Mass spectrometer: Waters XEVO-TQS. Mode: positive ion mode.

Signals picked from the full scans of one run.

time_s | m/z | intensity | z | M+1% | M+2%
161 | 176.282 | 2.5e6 | - | - | -
161 | 256.737 | 2.5e6 | - | - | -
161 | 177.754 | 2.5e6 | - | - | -
161 | 121.814 | 2.3e6 | - | - | -
161 | 124.822 | 2.2e6 | - | - | -
161 | 159.897 | 2.0e6 | - | - | -
161 | 161.689 | 2.0e6 | - | - | -
161 | 194.780 | 1.8e6 | - | - | -
161 | 174.298 | 1.6e6 | - | - | -
161 | 139.799 | 1.5e6 | - | - | -
162 | 191.835 | 2.9e6 | - | - | -
162 | 160.153 | 2.5e6 | - | - | -
162 | 162.073 | 2.4e6 | - | - | -
162 | 120.278 | 2.2e6 | - | - | -
162 | 139.607 | 2.2e6 | - | - | -
162 | 150.296 | 2.0e6 | - | - | -
162 | 133.847 | 1.9e6 | - | - | -
162 | 180.442 | 1.8e6 | - | - | -
162 | 119.446 | 1.7e6 | - | - | -
163 | 173.594 | 3.2e6 | - | - | -
163 | 279.266 | 2.6e6 | - | - | -
163 | 159.769 | 2.3e6 | - | - | -
163 | 139.031 | 2.3e6 | - | - | -
163 | 299.748 | 1.9e6 | - | - | -
163 | 192.859 | 1.9e6 | - | - | -
163 | 130.262 | 1.6e6 | - | - | -
163 | 139.671 | 1.3e6 | - | - | -
164 | 160.089 | 2.6e6 | - | - | -
164 | 203.100 | 2.5e6 | - | - | -
164 | 110.933 | 2.4e6 | - | - | -
164 | 256.865 | 2.4e6 | - | - | -
164 | 131.351 | 2.3e6 | - | - | -
164 | 137.431 | 2.3e6 | - | - | -
164 | 121.942 | 2.2e6 | - | - | -
164 | 110.677 | 2.0e6 | - | - | -
164 | 129.750 | 1.9e6 | - | - | -
164 | 179.162 | 1.6e6 | - | - | -
165 | 180.634 | 2.9e6 | - | - | -
165 | 203.164 | 2.3e6 | - | - | -
165 | 172.698 | 2.2e6 | - | - | -
165 | 159.577 | 2.0e6 | - | - | -
165 | 130.134 | 1.5e6 | - | - | -
166 | 138.455 | 2.4e6 | - | - | -
166 | 188.763 | 2.4e6 | - | - | -
166 | 191.323 | 2.2e6 | - | - | -
166 | 181.146 | 2.0e6 | - | - | -
166 | 125.014 | 1.9e6 | - | - | -
166 | 189.467 | 1.7e6 | - | - | -
166 | 124.566 | 1.6e6 | - | - | -
166 | 180.378 | 1.5e6 | - | - | -
167 | 120.982 | 3.0e6 | - | - | -
167 | 194.972 | 1.9e6 | - | - | -
167 | 344.040 | 1.9e6 | - | - | -
168 | 192.219 | 3.3e6 | - | - | -
168 | 161.945 | 2.0e6 | - | - | -
168 | 110.805 | 2.0e6 | - | - | -
168 | 125.206 | 1.7e6 | - | - | -
169 | 256.353 | 3.2e6 | - | - | -
169 | 138.839 | 2.7e6 | - | - | -
169 | 174.234 | 2.2e6 | - | - | -
169 | 127.766 | 2.1e6 | - | - | -
169 | 344.168 | 2.0e6 | - | - | -
169 | 177.946 | 1.9e6 | - | - | -
170 | 110.869 | 2.9e6 | - | - | -
170 | 159.641 | 2.0e6 | - | - | -
170 | 129.814 | 2.0e6 | - | - | -
170 | 192.987 | 1.9e6 | - | - | -
170 | 202.396 | 1.6e6 | - | - | -
171 | 256.609 | 3.1e6 | - | - | -
171 | 121.814 | 2.3e6 | - | - | -
171 | 190.043 | 2.1e6 | - | - | -
171 | 161.625 | 2.0e6 | - | - | -
171 | 139.351 | 2.0e6 | - | - | -
171 | 256.929 | 1.9e6 | - | - | -
171 | 189.915 | 1.8e6 | - | - | -
171 | 172.570 | 1.7e6 | - | - | -
172 | 175.450 | 2.7e6 | - | - | -
172 | 143.063 | 2.5e6 | - | - | -
172 | 202.716 | 2.4e6 | - | - | -
172 | 159.705 | 2.3e6 | - | - | -
172 | 191.451 | 2.1e6 | - | - | -
172 | 344.104 | 1.8e6 | - | - | -
172 | 195.036 | 1.7e6 | - | - | -
172 | 129.942 | 1.7e6 | - | - | -
172 | 183.707 | 1.6e6 | - | - | -
173 | 137.751 | 3.1e6 | - | - | -
173 | 180.442 | 2.6e6 | - | - | -
173 | 161.881 | 2.5e6 | - | - | -
173 | 216.541 | 2.2e6 | - | - | -
173 | 142.615 | 2.1e6 | - | - | -
173 | 194.716 | 1.9e6 | - | - | -
173 | 202.460 | 1.8e6 | - | - | -
173 | 122.262 | 1.6e6 | - | - | -
174 | 180.634 | 3.2e6 | - | - | -
174 | 282.979 | 2.2e6 | - | - | -
175 | 177.370 | 2.2e6 | - | - | -
175 | 343.911 | 2.1e6 | - | - | -
175 | 130.262 | 1.8e6 | - | - | -
175 | 343.528 | 1.5e6 | - | - | -
176 | 142.935 | 2.7e6 | - | - | -
